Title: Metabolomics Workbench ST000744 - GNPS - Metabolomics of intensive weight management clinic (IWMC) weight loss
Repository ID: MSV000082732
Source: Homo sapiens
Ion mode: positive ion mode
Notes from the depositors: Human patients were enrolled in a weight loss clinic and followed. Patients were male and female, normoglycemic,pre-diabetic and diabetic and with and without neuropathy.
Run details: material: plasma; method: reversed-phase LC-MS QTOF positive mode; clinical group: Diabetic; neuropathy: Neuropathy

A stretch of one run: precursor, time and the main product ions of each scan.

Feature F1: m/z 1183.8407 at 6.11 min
>50% | 1183.838
5-20% | 732.548 754.530 806.573 807.576 828.555 829.560
<5% | 184.075 550.333 695.467 717.586 718.607 733.549 739.558 755.536 755.590 769.497 770.495 780.560 781.042 781.538 829.522 830.549 830.586 1055.707

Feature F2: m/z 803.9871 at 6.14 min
>50% | 621.481 745.475
20-50% | 184.072 782.571 783.577
5-20% | 599.496 784.577
<5% | 185.078

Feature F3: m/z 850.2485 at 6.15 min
>50% | 850.253
20-50% | 355.070 371.106
5-20% | 281.049 341.021 429.089 445.125 519.145 593.144 815.218
<5% | 184.076 223.064 266.998 297.094 445.111 503.104 519.120 577.132 651.512 792.597 804.548

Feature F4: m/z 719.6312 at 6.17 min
>50% | 184.073
20-50% | 185.076
5-20% | 186.077 701.588

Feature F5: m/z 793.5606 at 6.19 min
>50% | 184.073 782.576
5-20% | 185.075 621.484 745.479
<5% | 781.567 783.558 783.585

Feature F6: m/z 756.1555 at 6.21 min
>50% | 184.072
5-20% | 185.076

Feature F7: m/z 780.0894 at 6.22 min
>50% | 597.484 721.471 759.571
20-50% | 184.072 758.564 760.570
5-20% | 146.981 575.500

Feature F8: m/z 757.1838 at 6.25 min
>50% | 184.073
5-20% | 185.076

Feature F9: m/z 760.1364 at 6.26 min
>50% | 184.073
20-50% | 185.076
5-20% | 125.000 186.078
<5% | 758.152

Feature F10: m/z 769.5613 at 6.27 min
>50% | 580.539 758.572
20-50% | 184.072
5-20% | 579.533 597.487 721.481 752.556 759.573

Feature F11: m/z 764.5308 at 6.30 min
>50% | 579.535 623.504 764.534

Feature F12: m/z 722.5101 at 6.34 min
>50% | 722.518
5-20% | 184.071 359.262 364.262 581.498
<5% | 67.054 91.052 173.127 185.076 266.284 279.266 358.122 361.269 482.281 581.488 705.466 705.493

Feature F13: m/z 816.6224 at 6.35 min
>50% | 758.568
5-20% | 184.073

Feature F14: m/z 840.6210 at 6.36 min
>50% | 655.564 782.571
5-20% | 184.073

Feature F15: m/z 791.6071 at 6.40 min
>50% | 184.073 606.553 650.523
5-20% | 185.076 605.546

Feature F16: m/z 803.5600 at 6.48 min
>50% | 803.564
5-20% | 184.073 478.330 528.349
<5% | 185.078 502.326 503.326 504.339 528.322 547.308 575.503 601.508 602.522 675.456 675.935 690.302 716.495 716.537 744.548 745.581 758.562 763.463 782.587 784.539 784.592 785.586 785.646 796.578

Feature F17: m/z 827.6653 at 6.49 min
>50% | 827.665
20-50% | 184.074 769.587
5-20% | 463.325
<5% | 185.079 465.350 628.547 742.578 768.589 809.646 809.674

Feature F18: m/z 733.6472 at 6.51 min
>50% | 184.073
20-50% | 185.076
5-20% | 186.077 715.599

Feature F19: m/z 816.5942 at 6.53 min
>50% | 816.590
20-50% | 758.569
5-20% | 184.073
<5% | 631.565

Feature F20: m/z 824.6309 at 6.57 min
>50% | 766.569
20-50% | 184.072
5-20% | 185.077

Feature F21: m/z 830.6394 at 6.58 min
>50% | 772.585
20-50% | 830.638
5-20% | 184.073 647.499 771.489

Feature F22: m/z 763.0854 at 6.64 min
>50% | 184.073
20-50% | 185.076
5-20% | 186.078
<5% | 124.999

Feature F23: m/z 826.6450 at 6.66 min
>50% | 768.593 826.642
5-20% | 184.072 766.624
<5% | 725.534 766.552

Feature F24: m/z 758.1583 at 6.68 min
>50% | 184.073
5-20% | 185.076

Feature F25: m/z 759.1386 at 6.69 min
>50% | 184.073
5-20% | 185.076

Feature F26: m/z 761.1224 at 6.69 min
>50% | 184.073
20-50% | 185.076
5-20% | 125.000 759.162

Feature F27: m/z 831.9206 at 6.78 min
>50% | 649.519 773.507
5-20% | 184.073 627.528 648.569 772.567 810.604 811.608

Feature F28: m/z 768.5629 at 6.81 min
>50% | 184.072 627.532

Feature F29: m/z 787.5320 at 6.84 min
>50% | 184.072
20-50% | 185.075 785.093
5-20% | 125.000 184.856 184.962 525.374
<5% | 86.098

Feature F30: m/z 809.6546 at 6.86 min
>50% | 809.644
20-50% | 184.073
5-20% | 626.521 750.514
<5% | 604.537 786.600 791.642

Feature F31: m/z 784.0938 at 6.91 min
>50% | 184.073
5-20% | 185.076

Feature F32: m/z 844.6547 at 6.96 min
>50% | 786.603
20-50% | 844.649
5-20% | 184.073

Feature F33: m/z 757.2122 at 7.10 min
>50% | 184.074

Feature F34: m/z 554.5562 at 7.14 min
>50% | 536.530
20-50% | 265.271
5-20% | 264.268 266.275 283.279 518.521

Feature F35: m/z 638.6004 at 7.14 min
>50% | 638.608
5-20% | 283.262 311.295 621.307
<5% | 223.049 453.134 509.183 565.235 565.268

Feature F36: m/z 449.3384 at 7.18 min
>50% | 449.337
20-50% | 59.062 399.289
5-20% | 390.306

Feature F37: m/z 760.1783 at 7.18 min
>50% | 184.073
5-20% | 185.076
<5% | 742.626

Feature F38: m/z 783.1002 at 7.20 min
>50% | 184.073
20-50% | 641.561 642.556
5-20% | 185.076 599.550 722.540 723.551 724.560 783.109
<5% | 355.317 598.564 600.568 724.535

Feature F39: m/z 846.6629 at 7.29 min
>50% | 788.617
5-20% | 184.073

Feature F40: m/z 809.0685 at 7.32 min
>50% | 625.569 749.562
20-50% | 184.073 750.572
5-20% | 624.566 626.549 626.583 748.560 750.537

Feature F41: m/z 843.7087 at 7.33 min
>50% | 785.651
5-20% | 184.073 787.611

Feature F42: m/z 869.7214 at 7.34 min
>50% | 811.665
5-20% | 184.073

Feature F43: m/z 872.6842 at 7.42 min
>50% | 814.632
5-20% | 184.074

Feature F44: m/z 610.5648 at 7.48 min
>50% | 311.258 339.289 575.503
5-20% | 355.068 593.514
<5% | 313.273 337.274

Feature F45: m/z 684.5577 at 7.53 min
>50% | 339.290 667.466 684.561
5-20% | 311.246 385.278 497.273 498.281 554.334 611.403 649.508 649.535 663.443 666.453 667.511 667.540
<5% | 265.256 337.280 425.318 442.202 495.262 537.488 551.335 555.335 607.381 607.401 666.629

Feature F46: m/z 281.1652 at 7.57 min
>50% | 149.023 150.025 151.029
20-50% | 281.163
5-20% | 121.028 206.091 207.089

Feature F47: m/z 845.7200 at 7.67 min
>50% | 787.672
20-50% | 845.724
5-20% | 184.074

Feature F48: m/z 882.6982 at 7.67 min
>50% | 824.652
5-20% | 184.073 830.644
<5% | 831.128

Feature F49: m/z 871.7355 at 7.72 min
>50% | 813.684
20-50% | 871.733
5-20% | 184.072

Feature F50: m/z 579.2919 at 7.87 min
>50% | 301.140
5-20% | 579.296

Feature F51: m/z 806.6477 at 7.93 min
>50% | 806.650
5-20% | 184.073
<5% | 185.081 186.075 187.078 311.307 361.272 387.281 387.296 420.319 446.341 623.488 665.564 665.594 665.622 695.319 747.477 747.522 747.616 748.598 748.629 763.567 788.581 789.489 789.652 801.658 801.713 802.683
